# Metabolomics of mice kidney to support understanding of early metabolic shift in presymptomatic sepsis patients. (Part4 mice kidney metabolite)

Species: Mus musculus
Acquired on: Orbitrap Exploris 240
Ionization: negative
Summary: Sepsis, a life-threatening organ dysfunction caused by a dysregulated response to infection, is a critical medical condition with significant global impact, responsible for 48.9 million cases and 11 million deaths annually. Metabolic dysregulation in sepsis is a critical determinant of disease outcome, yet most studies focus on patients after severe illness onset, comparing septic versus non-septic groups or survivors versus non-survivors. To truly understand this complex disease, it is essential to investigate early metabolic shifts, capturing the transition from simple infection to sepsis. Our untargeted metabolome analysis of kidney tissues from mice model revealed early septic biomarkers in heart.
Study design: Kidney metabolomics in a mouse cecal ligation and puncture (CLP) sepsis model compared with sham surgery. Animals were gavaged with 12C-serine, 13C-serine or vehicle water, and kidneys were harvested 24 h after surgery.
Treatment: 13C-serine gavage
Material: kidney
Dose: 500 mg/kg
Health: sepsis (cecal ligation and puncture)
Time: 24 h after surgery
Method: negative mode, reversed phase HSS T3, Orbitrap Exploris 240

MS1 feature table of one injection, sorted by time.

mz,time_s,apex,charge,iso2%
402.261,440,6.5e4,-,-
271.166,440,4.5e4,-,-
392.232,440,4.1e4,-,-
734.410,441,5.4e4,-,-
356.255,441,4.8e4,-,-
303.145,441,5.0e4,-,-
145.087,441,4.6e4,-,-
214.145,442,2.0e5,-,-
253.051,443,8.2e4,-,-
656.295,443,6.9e4,-,-
253.192,443,2.9e5,1,-
236.096,443,2.6e5,-,-
357.196,443,1.3e5,-,-
255.062,443,1.0e5,-,-
371.255,443,5.4e4,-,-
241.039,444,1.1e5,-,-
671.435,445,3.1e5,1,-
661.406,445,3.0e5,1,35
688.426,445,2.7e5,1,-
385.961,445,2.5e5,-,-
287.198,445,2.4e5,-,-
684.412,445,1.8e5,-,-
185.082,445,1.0e5,-,-
241.073,445,6.9e4,-,-
375.932,445,6.4e4,-,-
609.399,445,5.3e4,-,-
112.989,445,4.7e4,-,-
210.077,446,6.9e4,-,-
554.392,446,4.6e4,-,-
313.112,447,4.8e4,-,-
299.026,448,3.2e5,-,-
415.954,448,9.7e4,-,-
431.030,448,7.8e4,-,-
300.026,448,7.7e4,-,-
500.223,449,1.6e5,-,-
432.235,449,5.2e4,-,-
422.207,449,4.4e4,-,-
386.230,449,1.5e5,-,-
449.225,449,4.5e4,-,-
165.979,450,2.1e5,-,-
435.958,451,3.2e5,-,-
168.103,451,8.3e4,-,-
241.039,451,5.1e4,-,-
269.085,452,5.0e4,-,-
185.118,453,9.5e4,-,-
404.186,453,9.5e4,-,-
294.065,453,5.6e4,-,-
228.161,453,3.1e5,-,-
188.951,453,6.6e4,-,-
190.949,453,5.1e4,-,-
250.976,455,2.2e5,-,-
134.988,455,1.4e5,-,-
417.213,455,9.3e4,1,-
152.035,455,8.7e4,-,-
287.150,455,5.9e4,-,-
345.155,456,1.2e5,-,-
159.103,457,5.4e4,-,-
221.082,459,7.9e4,-,-
682.401,459,5.4e4,-,-
239.129,459,4.4e4,-,-
299.198,461,3.2e5,-,-
431.229,461,2.1e5,1,-
413.191,461,9.3e4,-,-
373.045,461,6.2e4,-,-
329.085,462,1.2e5,-,-
442.167,462,4.3e4,-,-
199.134,463,1.5e5,-,-
371.104,463,1.2e5,-,-
173.118,463,7.4e4,-,-
387.099,464,1.8e5,-,-
298.047,464,1.7e5,-,-
299.044,464,1.0e5,-,-
223.028,464,6.9e4,-,-
433.104,464,6.0e4,-,-
411.980,464,5.8e4,-,-
301.166,464,4.3e4,-,-
489.973,464,4.1e4,-,-
281.027,464,1.4e5,-,-
405.942,464,1.2e5,-,-
315.058,464,7.6e4,-,-
426.968,465,1.1e5,-,-
416.207,465,8.6e4,-,-
133.907,465,7.9e4,-,-
114.949,465,4.3e4,-,-
348.219,466,5.2e4,-,-
159.947,466,4.4e4,-,-
426.829,466,4.2e4,-,-
86.947,467,6.7e4,-,-
115.957,467,4.6e4,-,-
459.981,467,1.9e5,-,-
253.145,467,9.3e4,-,-
411.881,468,5.9e4,-,-
193.087,468,1.0e5,-,-
451.969,470,2.5e5,1,-
363.924,470,2.3e5,-,-
321.982,470,2.0e5,-,-
365.922,470,1.7e5,-,-
371.958,470,1.5e5,-,-
355.029,470,1.5e5,-,-
400.972,470,1.3e5,-,-
427.989,470,1.3e5,-,-
370.003,470,1.2e5,-,-
377.946,470,9.4e4,-,-
447.980,470,9.2e4,-,-
239.060,470,7.4e4,-,-
417.961,470,6.6e4,-,-
520.910,470,4.5e4,-,-
384.935,470,7.3e4,-,-
294.954,470,7.3e4,-,-
355.158,470,6.2e4,-,-
358.841,470,5.5e4,-,-
676.796,471,5.9e4,-,-
447.134,471,5.5e4,-,-
462.878,472,1.0e5,-,-
229.144,472,8.8e4,-,-
315.229,472,7.1e4,-,-
476.831,472,5.3e4,-,-
622.761,472,4.6e4,-,-
396.891,472,1.1e5,-,-
598.854,472,6.2e4,-,-
452.923,472,5.8e4,-,-
220.896,472,5.1e4,-,-
102.957,472,4.7e4,-,-
260.916,472,4.4e4,-,-
315.181,474,9.2e4,-,-
223.901,474,7.1e4,-,-
488.238,474,2.6e5,-,-
420.250,474,1.1e5,-,-
589.761,474,6.0e4,-,-
83.931,476,9.9e4,-,-
446.161,476,4.9e4,-,-
414.851,476,4.5e4,-,-
425.170,476,4.4e4,-,-
202.929,476,4.4e4,-,-
186.904,476,2.3e5,-,-
462.805,476,6.1e4,-,-
406.847,476,5.7e4,-,-
219.951,477,9.5e4,-,-
176.875,477,5.1e4,-,-
428.069,478,2.1e5,-,-
438.099,478,1.5e5,-,-
239.067,478,1.4e5,-,-
418.041,478,1.1e5,-,-
334.864,478,8.7e4,-,-
407.169,478,7.4e4,-,-
420.038,478,6.8e4,-,-
223.134,478,6.4e4,-,-
236.105,478,5.6e4,-,-
393.894,478,4.7e4,-,-
530.866,479,6.1e4,-,-
435.206,480,8.6e4,-,-
191.932,480,4.2e4,-,-
620.763,480,7.9e4,-,-
484.789,480,7.5e4,-,-
239.129,481,2.5e5,-,-
195.139,481,1.1e5,-,-
465.787,481,6.5e4,-,-
198.932,481,6.3e4,-,-
471.837,481,4.9e4,-,-
197.902,481,4.9e4,-,-
331.249,482,3.0e5,-,-
473.996,482,1.2e5,1,-
463.967,482,6.0e4,-,-
223.901,482,8.4e4,-,-
429.988,483,2.1e5,-,-
419.959,483,1.7e5,-,-
194.082,483,8.2e4,-,-
492.195,483,4.8e4,-,-
502.224,483,4.3e4,-,-
243.160,484,1.6e5,-,-
316.948,484,1.3e5,-,-
197.890,485,7.4e4,-,-
544.819,485,4.6e4,-,-
601.323,486,1.0e5,-,-
194.924,486,6.9e4,-,-
487.994,486,5.8e4,-,-
498.785,486,4.6e4,-,-
342.854,486,4.6e4,-,-
200.859,486,3.2e5,-,-
212.911,486,2.1e5,-,-
163.897,486,2.0e5,-,-
312.836,486,1.5e5,-,-
334.010,486,1.3e5,-,-
201.867,486,1.1e5,-,-
174.926,486,9.7e4,-,-
382.012,486,8.7e4,-,-
142.929,486,7.9e4,-,-
556.764,486,7.7e4,-,-
225.799,486,7.7e4,-,-
229.862,486,7.0e4,-,-
197.924,486,5.9e4,-,-
297.864,486,4.4e4,-,-
390.044,487,2.6e5,-,-
380.015,487,2.3e5,-,-
227.165,487,1.2e5,-,-
346.054,487,1.2e5,-,-
344.038,487,1.2e5,-,-
362.049,487,1.1e5,-,-
496.790,487,4.5e4,-,-
336.025,488,9.3e4,-,-
394.085,488,7.2e4,-,-
497.849,488,4.6e4,-,-
411.306,488,1.8e5,-,-
457.311,488,8.4e4,-,-
533.774,489,9.0e4,-,-
582.881,490,5.2e4,-,-
608.809,490,8.8e4,-,-
602.792,490,8.7e4,-,-
222.950,490,8.1e4,-,-
205.883,490,5.5e4,-,-
592.836,491,7.7e4,-,-
93.909,491,5.3e4,-,-
143.932,491,4.4e4,-,-
209.919,491,4.2e4,-,-
219.951,492,7.5e4,-,-
660.823,492,5.2e4,-,-
384.861,492,6.7e4,-,-
670.779,492,5.0e4,-,-
243.890,493,1.7e5,-,-
326.830,493,1.7e5,-,-
233.861,493,9.2e4,-,-
497.168,493,4.7e4,-,-
242.082,493,4.7e4,-,-
194.082,494,2.7e5,-,-
132.923,494,4.7e4,-,-
235.858,495,7.0e4,-,-
178.911,495,4.1e4,-,-
346.863,495,4.1e4,-,-
199.851,496,9.2e4,-,-
127.942,496,7.7e4,-,-
201.859,496,6.2e4,-,-
456.006,497,1.9e5,-,-
525.989,497,1.6e5,1,-
437.943,497,1.2e5,-,-
444.021,497,9.7e4,-,-
445.977,497,8.6e4,-,-
439.940,497,8.6e4,-,-
451.966,497,7.7e4,-,-
362.941,497,6.2e4,-,-
104.929,497,4.1e4,-,-
219.951,498,1.1e5,-,-
176.909,498,7.6e4,-,-
219.845,498,5.4e4,-,-
548.798,498,5.1e4,-,-
511.827,498,4.6e4,-,-
228.908,499,7.0e4,-,-
328.828,499,6.7e4,-,-
186.853,499,5.0e4,-,-
593.795,499,4.8e4,-,-
129.867,499,1.6e5,-,-
185.845,499,9.5e4,-,-
229.874,499,7.7e4,-,-
153.900,499,5.8e4,-,-
289.934,500,2.3e5,-,-
293.885,500,1.2e5,-,-
223.901,500,1.0e5,-,-
129.976,500,1.0e5,-,-
525.808,500,7.5e4,-,-
180.900,501,3.2e5,-,-
521.774,501,1.1e5,-,-
182.897,501,1.0e5,-,-
271.929,501,7.0e4,-,-
237.931,501,4.9e4,-,-
169.925,501,2.3e5,-,-
508.875,501,5.1e4,-,-
193.877,502,1.2e5,-,-
686.752,502,5.8e4,-,-
141.913,502,4.4e4,-,-
103.920,502,4.4e4,-,-
792.690,503,8.6e4,1,-
482.790,503,7.8e4,-,-
295.882,503,4.6e4,-,-
604.792,503,4.4e4,-,-
228.846,503,2.0e5,-,-
158.908,503,2.0e5,-,-
303.913,503,1.5e5,-,-
378.918,503,1.3e5,-,-
269.877,503,6.1e4,-,-
88.933,503,5.1e4,-,-
292.869,503,4.5e4,-,-
486.787,503,4.5e4,-,-
398.887,503,4.3e4,-,-
294.869,503,4.2e4,-,-
388.874,504,1.1e5,-,-
310.857,504,4.9e4,-,-
343.260,505,2.8e5,1,-
371.901,505,9.3e4,-,-
325.907,505,4.7e4,-,-
205.014,505,4.4e4,-,-
131.952,505,9.4e4,-,-
175.962,505,4.8e4,-,-
328.213,506,1.7e5,-,-
286.051,506,1.6e5,-,-
121.904,506,1.3e5,-,-
524.849,506,1.1e5,-,-
226.900,506,7.5e4,-,-
120.908,506,5.8e4,-,-
201.859,506,4.9e4,-,-
426.829,506,4.5e4,-,-
135.895,506,4.2e4,-,-
203.886,507,2.3e5,-,-
248.904,507,2.7e5,-,-
474.834,507,1.2e5,-,-
145.941,507,6.0e4,-,-
275.906,507,5.4e4,-,-
312.851,507,4.7e4,-,-
178.911,507,4.4e4,-,-
484.834,507,4.4e4,-,-
299.234,508,1.0e5,-,-
542.822,508,8.0e4,-,-
446.906,508,7.4e4,-,-
276.874,508,4.2e4,-,-
195.874,509,5.2e4,-,-
191.932,509,4.6e4,-,-
297.827,509,4.3e4,-,-
279.905,509,2.0e5,-,-
193.857,509,7.4e4,-,-
333.135,510,2.2e5,-,-
230.843,510,1.4e5,-,-
387.287,510,1.3e5,-,-
162.839,510,1.2e5,-,-
350.125,510,1.2e5,-,-
401.123,510,8.6e4,-,-
184.856,510,8.1e4,-,-
478.777,510,4.7e4,-,-
126.874,510,4.2e4,-,-
163.847,511,1.7e5,-,-
281.903,511,7.6e4,-,-
165.844,511,6.3e4,-,-
302.912,511,6.1e4,-,-
197.808,511,4.9e4,-,-
240.872,511,1.3e5,-,-
517.968,511,1.2e5,-,-
507.939,511,6.4e4,-,-
149.887,512,9.3e4,-,-
349.836,512,8.1e4,-,-
309.153,512,5.0e4,-,-
365.140,513,1.7e5,1,-
310.931,513,1.2e5,-,-
123.878,513,1.1e5,-,-
443.083,513,4.9e4,-,-
91.912,513,1.3e5,-,-
160.842,513,1.3e5,-,-
433.128,513,6.1e4,-,-
171.886,513,5.0e4,-,-
526.850,513,4.9e4,-,-
382.130,513,4.7e4,-,-
161.894,514,4.7e4,-,-
165.933,515,5.1e4,-,-
209.834,515,1.3e5,-,-
133.907,516,1.5e5,-,-
404.846,516,1.0e5,-,-
247.902,516,9.2e4,-,-
439.888,516,6.8e4,-,-
534.782,516,5.7e4,-,-
473.836,516,5.6e4,-,-
199.900,516,4.7e4,-,-
182.902,516,4.1e4,-,-
143.935,516,1.6e5,-,-
238.937,516,1.3e5,-,-
656.715,516,9.2e4,-,-
242.887,516,8.5e4,-,-
601.762,516,6.5e4,-,-
209.919,516,4.8e4,-,-
151.884,516,4.2e4,-,-
223.901,517,1.1e5,-,-
219.951,517,9.7e4,-,-
226.966,517,8.6e4,-,-
245.887,517,6.3e4,-,-
233.155,517,5.4e4,-,-
458.862,517,4.9e4,-,-
161.850,518,1.7e5,-,-
183.848,518,1.5e5,-,-
191.860,518,6.9e4,-,-
724.702,518,6.2e4,-,-
523.774,518,5.3e4,-,-
207.968,518,5.1e4,-,-
212.921,518,4.8e4,-,-
160.977,518,4.5e4,-,-
150.877,518,1.4e5,-,-
688.752,518,4.9e4,-,-
192.993,519,3.0e5,-,-
123.902,519,2.3e5,-,-
219.863,519,1.7e5,-,-
456.861,519,1.2e5,-,-
216.864,519,1.2e5,-,-
304.908,519,8.0e4,-,-
237.873,519,7.3e4,-,-
209.923,519,6.5e4,-,-
106.944,519,5.5e4,-,-
162.893,519,5.1e4,-,-
556.816,519,4.8e4,-,-
576.862,519,4.7e4,-,-
320.886,520,2.5e5,-,-
253.919,520,1.4e5,-,-
514.893,520,6.1e4,-,-
375.843,520,5.9e4,-,-
324.881,520,5.0e4,-,-
622.761,520,4.7e4,-,-
350.858,520,4.6e4,-,-
